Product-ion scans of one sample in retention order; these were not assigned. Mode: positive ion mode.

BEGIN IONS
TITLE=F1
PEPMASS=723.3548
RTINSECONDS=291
149.1020 4
151.0714 4
173.1369 5
187.1452 5
190.0608 26
211.0646 7
219.1697 4
236.2217 5
245.0786 7
246.0924 5
291.1961 5
299.1572 4
301.1651 5
301.2168 8
302.9371 6
304.1954 5
304.2509 8
307.1648 7
307.2201 5
309.2056 7
343.2183 5
347.2117 5
355.1918 4
361.2383 6
370.1517 5
373.1988 100
374.2007 25
375.2174 5
376.2480 4
383.2171 5
389.2158 5
407.1471 5
414.1621 5
438.2823 6
443.2319 7
561.2629 5
END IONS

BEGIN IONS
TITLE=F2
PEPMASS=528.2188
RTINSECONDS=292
105.0207 3
106.0232 5
147.0787 3
150.0254 3
150.8295 2
179.0745 3
201.0829 4
203.1051 3
223.1301 3
229.0786 6
232.0952 4
234.0710 3
242.1230 3
248.1065 3
283.2060 4
289.1276 3
290.1329 7
301.9960 3
302.1407 4
303.1473 7
321.1149 4
331.1358 3
331.1849 4
336.1367 4
344.1484 3
344.1891 3
358.1662 4
361.2479 8
390.2377 4
391.2462 3
414.2635 3
456.1972 10
457.2026 5
509.2788 3
510.2471 5
526.3217 100
END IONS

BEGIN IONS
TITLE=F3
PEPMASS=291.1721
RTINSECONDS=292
93.0668 15
99.9813 16
105.0693 26
117.0707 17
119.0841 16
121.0647 15
121.0993 33
122.1078 15
129.1064 16
131.0817 24
140.0063 15
145.1004 24
147.1157 39
159.1179 29
160.1349 63
161.1003 15
161.1326 31
163.1123 18
169.1159 18
170.0850 17
177.1292 27
179.0905 21
181.1173 16
191.1400 18
193.1393 18
203.1458 16
211.0616 20
211.1275 15
212.0623 16
219.1746 54
223.1462 18
229.0755 15
235.1697 25
257.1902 26
273.2156 23
275.2011 100
END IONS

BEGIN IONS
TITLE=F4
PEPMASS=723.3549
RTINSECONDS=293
129.9056 4
153.0858 3
190.0594 31
191.0643 9
193.0370 4
195.1368 4
204.1527 5
213.1675 4
241.1674 4
245.0748 7
245.1034 5
247.0860 4
274.1657 4
275.1120 4
301.2287 5
305.1730 6
314.1723 5
341.1989 5
352.2010 4
355.1793 6
356.1999 3
371.8801 3
372.2140 4
373.2001 100
373.2465 6
374.2033 16
374.2704 3
375.2101 13
376.2435 9
387.1814 4
391.1612 4
392.2203 4
443.2404 9
557.2966 4
571.3046 4
608.3309 4
END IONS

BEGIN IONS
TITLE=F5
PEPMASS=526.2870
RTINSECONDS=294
106.0269 33
129.0769 23
134.0244 23
136.0510 33
150.0295 35
165.0757 39
179.0744 23
192.0956 24
208.0595 37
211.0425 28
214.0805 24
220.8015 25
221.0749 27
229.0814 35
233.1009 28
234.0750 51
235.0993 26
260.1288 26
269.1040 24
278.1172 27
282.0286 28
288.1228 26
289.1289 31
300.1421 23
302.1333 98
307.1573 23
313.1554 41
335.1342 32
344.1452 28
358.1620 47
359.1735 25
386.1461 29
390.2296 47
391.2465 30
396.2204 33
456.1977 100
END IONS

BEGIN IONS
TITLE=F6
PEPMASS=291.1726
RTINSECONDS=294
93.0696 11
105.0691 25
107.0838 16
116.0660 12
117.0692 21
119.0855 14
121.1015 15
123.0792 16
129.0679 9
131.0834 15
133.1026 9
135.1155 9
137.0948 10
140.1046 13
142.1198 12
144.1013 10
145.1037 9
145.1229 10
155.1043 9
160.1342 44
161.1353 18
183.1360 10
184.1255 15
185.1401 10
203.1419 13
209.1549 11
219.1738 14
220.1764 11
227.1689 16
229.0750 16
235.1685 16
257.1900 22
275.2004 100
276.2020 32
289.1529 13
289.2115 11
END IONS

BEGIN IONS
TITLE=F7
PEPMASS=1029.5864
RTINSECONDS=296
106.0241 3
165.1115 3
213.0861 3
218.0812 2
229.0797 4
272.0876 3
335.1220 3
342.1734 3
343.2256 4
358.1624 3
390.7439 3
419.0593 2
421.1227 3
422.9783 3
424.2231 3
433.2239 3
453.1635 3
526.2554 3
526.3254 100
527.3251 30
528.2510 8
528.3279 12
529.2637 6
530.3385 3
533.2467 3
541.3215 2
544.2324 2
569.2660 3
583.7110 3
634.6609 4
723.1010 2
736.3596 2
854.5572 3
877.7906 2
916.3302 2
949.2200 3
END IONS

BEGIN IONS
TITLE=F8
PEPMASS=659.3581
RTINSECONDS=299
190.0605 11
195.1074 10
196.1035 11
207.0978 29
208.1116 11
218.0924 12
245.0760 15
251.0967 10
303.1968 11
305.0774 11
308.1605 11
309.2037 100
310.2027 23
313.2032 11
315.1215 10
331.1024 12
332.1676 9
347.1346 14
349.1695 13
349.2388 9
367.1912 12
371.1755 11
373.1974 24
374.2005 15
376.2393 29
445.1776 9
475.2896 10
487.2000 9
490.2392 11
508.2420 11
512.2282 11
513.3591 10
516.3159 9
523.2512 10
653.2651 14
657.2885 11
END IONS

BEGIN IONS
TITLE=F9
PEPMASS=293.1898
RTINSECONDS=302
105.0702 15
107.0822 16
117.0724 10
119.0862 19
123.1199 17
133.1019 23
137.1326 12
143.0856 13
145.1031 12
147.1161 47
149.0945 10
157.1010 29
158.1090 10
159.1171 23
160.1338 33
161.1341 18
163.1108 15
165.1255 12
169.0977 9
173.1317 11
175.1095 15
177.1293 27
183.1156 14
191.1371 10
197.1336 15
197.1595 10
209.1541 16
221.1490 12
227.1641 19
237.1521 11
247.2050 13
257.1892 38
273.2178 15
275.2011 100
276.2036 36
291.1959 14
END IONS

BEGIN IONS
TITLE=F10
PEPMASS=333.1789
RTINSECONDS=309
107.0796 4
117.0667 4
135.0786 5
147.1190 4
151.1130 5
154.0621 4
155.0866 4
163.1184 4
176.1137 5
180.1116 4
180.1437 4
185.0923 4
203.1035 5
204.1148 7
205.0804 5
207.1017 8
209.0138 5
215.1036 4
217.1211 9
217.1522 4
229.1574 4
233.1169 8
243.1023 4
245.1146 100
246.1178 9
247.1329 8
263.0861 4
275.2022 6
277.1882 4
292.2296 7
314.1934 4
315.1932 9
316.1960 10
331.1542 4
331.1909 6
331.2201 6
END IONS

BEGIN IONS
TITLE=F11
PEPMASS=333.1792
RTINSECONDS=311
114.0557 8
121.0262 11
136.0870 10
154.0621 7
156.1012 6
164.0853 8
175.1093 8
176.1130 6
193.0853 6
204.1129 7
205.1517 6
215.1045 8
216.1085 5
217.1215 9
220.1015 5
223.1224 5
233.1184 7
245.1146 100
246.1176 17
257.1843 9
258.2828 7
274.2118 7
275.2034 7
276.2053 7
292.2253 7
297.1855 5
302.1881 5
312.0740 5
313.1727 5
315.1956 13
316.1981 9
319.2317 8
321.1113 6
331.1596 8
331.1911 12
331.2063 11
END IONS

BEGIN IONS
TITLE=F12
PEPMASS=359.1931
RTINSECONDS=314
103.0402 27
105.0635 28
107.0860 25
133.0561 25
137.0583 22
139.0734 22
152.0758 28
159.1084 25
164.0906 22
168.0750 24
173.1422 27
176.8108 22
178.1387 23
180.0284 30
182.0427 30
189.0856 24
190.0963 25
191.1016 26
212.1145 27
224.1282 33
230.1256 51
257.1502 23
258.0443 23
267.2754 23
271.1293 100
272.1422 25
274.9076 25
299.1678 23
299.1945 36
301.2079 26
311.1587 22
324.0739 23
333.9761 30
339.1974 25
341.1992 22
357.2057 86
END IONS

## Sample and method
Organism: Cyanobacteria
MS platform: maXis
Preparation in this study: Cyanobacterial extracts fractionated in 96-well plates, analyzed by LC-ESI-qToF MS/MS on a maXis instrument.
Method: LC-ESI-qToF MS/MS, maXis
Dataset: Cyanobacteria
Repository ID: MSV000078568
